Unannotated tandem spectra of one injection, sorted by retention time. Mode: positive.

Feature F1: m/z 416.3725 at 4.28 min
416.3705:100%,
399.3250:53%,
399.2483:17%,
371.3273:14%,
381.3095:13%,
135.0798:7%,
184.0699:6%,
399.1916:5%,
175.0177:5%,
199.0719:5%,
151.0929:4%,
399.2823:4%,
375.2590:3%,
249.1845:3%,
319.2892:3%,
381.2720:3%,
392.2829:2%,
380.3026:2%,
239.2324:2%,
333.2028:2%,
191.1413:2%,
143.0873:2%,
391.0804:2%,
129.0520:2%,
336.3054:2%,
323.2729:2%,
271.1628:1%,
147.0675:1%

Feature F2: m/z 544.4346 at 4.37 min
430.3890:100%,
544.4326:62%,
165.0908:40%,
297.2789:15%,
429.3701:8%,
174.1488:8%,
430.2441:7%,
116.0702:7%,
156.1379:2%

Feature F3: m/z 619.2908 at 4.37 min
619.2932:100%,
544.4349:59%,
430.3889:23%,
165.0901:19%,
544.3688:10%,
533.2236:9%,
589.2759:9%,
544.1502:6%,
429.3669:5%,
383.3183:4%,
321.2407:4%,
417.2071:3%,
544.1147:3%,
544.3207:3%,
355.2827:2%,
601.4476:2%,
544.3444:2%,
503.2805:2%,
117.0103:2%,
544.0893:1%

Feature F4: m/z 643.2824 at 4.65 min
643.2908:100%,
626.4117:18%,
119.0854:3%,
506.3544:3%,
386.2972:1%,
505.3512:1%,
488.3442:1%,
385.2950:1%,
120.0888:1%,
641.2316:1%,
492.3400:1%

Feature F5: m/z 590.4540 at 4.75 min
566.4553:100%,
590.4547:63%,
566.2490:61%,
510.1895:54%,
509.1869:30%,
223.0510:14%,
454.1259:10%,
453.1193:10%,
224.0558:7%,
280.1162:5%,
184.0741:5%,
336.1797:5%,
279.1128:5%,
242.0652:4%,
569.2394:4%,
397.0578:4%,
398.0600:4%,
570.2391:3%,
181.0232:3%,
206.0442:2%,
124.9988:2%,
335.1739:2%

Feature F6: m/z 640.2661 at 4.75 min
623.3146:100%,
567.2541:27%,
511.1917:25%,
510.1888:16%,
622.3137:12%,
566.2510:8%,
455.1292:5%,
454.1265:5%,
336.1805:4%,
337.1838:3%,
280.1185:3%,
509.1849:3%,
223.0520:2%,
279.1149:2%,
335.1771:2%,
272.2091:2%,
224.0552:2%,
621.3157:2%

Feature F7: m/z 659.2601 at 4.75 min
511.1905:100%,
659.2643:97%,
623.3152:93%,
510.1879:52%,
567.2516:38%,
455.1275:33%,
454.1233:30%,
223.0515:15%,
280.1178:14%,
224.0548:13%,
279.1145:10%,
509.1821:10%,
566.2487:9%,
453.1228:9%,
336.1807:7%,
398.0627:7%,
281.1201:7%,
434.1564:6%,
337.1835:6%,
272.2084:6%,
225.0563:5%,
399.0640:5%,
273.2110:4%,
271.2043:4%,
335.1761:4%,
622.3143:4%,
435.1552:3%,
298.1291:3%

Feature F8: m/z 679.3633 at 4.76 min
679.3624:100%,
621.3100:33%,
59.0629:11%,
666.3655:11%,
509.1845:6%,
565.2468:3%,
433.1519:2%,
453.1230:2%,
279.1143:1%,
223.0523:1%,
335.1758:1%

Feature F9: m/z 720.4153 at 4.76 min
679.3615:100%,
720.4121:67%,
621.3111:18%,
184.0729:9%,
100.1121:5%,
666.3646:4%,
509.1809:3%

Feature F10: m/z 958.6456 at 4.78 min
621.3099:100%,
958.6440:49%,
780.5519:31%,
798.5637:28%,
565.2463:9%,
184.0728:8%,
509.1843:7%,
335.1778:2%

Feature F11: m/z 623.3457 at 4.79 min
511.1911:100%,
567.2537:89%,
510.1882:49%,
566.2496:24%,
455.1278:22%,
454.1249:18%,
509.1838:18%,
223.0515:17%,
565.2435:14%,
336.1801:13%,
280.1174:11%,
224.0543:11%,
279.1143:10%,
337.1842:9%,
272.2092:8%,
335.1761:8%,
453.1225:7%,
281.1211:7%,
271.2054:7%,
273.2116:5%,
435.1589:5%,
225.0572:4%,
621.3278:4%,
216.1465:4%,
434.1566:4%,
399.0644:3%,
398.0613:3%,
215.1422:3%

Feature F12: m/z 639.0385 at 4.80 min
622.3110:100%,
566.2497:40%,
510.1870:33%,
509.1839:29%,
621.3087:27%,
565.2477:17%,
454.1259:12%,
453.1221:11%,
336.1810:10%,
335.1775:10%,
279.1146:9%,
223.0518:7%,
623.3574:7%,
623.9391:7%,
280.1180:6%,
272.2092:6%,
271.2057:6%,
624.1342:5%,
624.3219:4%,
224.0549:3%,
620.3239:3%,
623.7722:3%,
623.7328:3%,
215.1429:3%,
397.0599:3%,
623.5748:2%

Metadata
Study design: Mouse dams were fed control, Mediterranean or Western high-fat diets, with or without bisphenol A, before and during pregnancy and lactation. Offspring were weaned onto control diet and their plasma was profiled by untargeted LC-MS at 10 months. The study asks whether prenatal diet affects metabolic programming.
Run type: pooled QC
Study: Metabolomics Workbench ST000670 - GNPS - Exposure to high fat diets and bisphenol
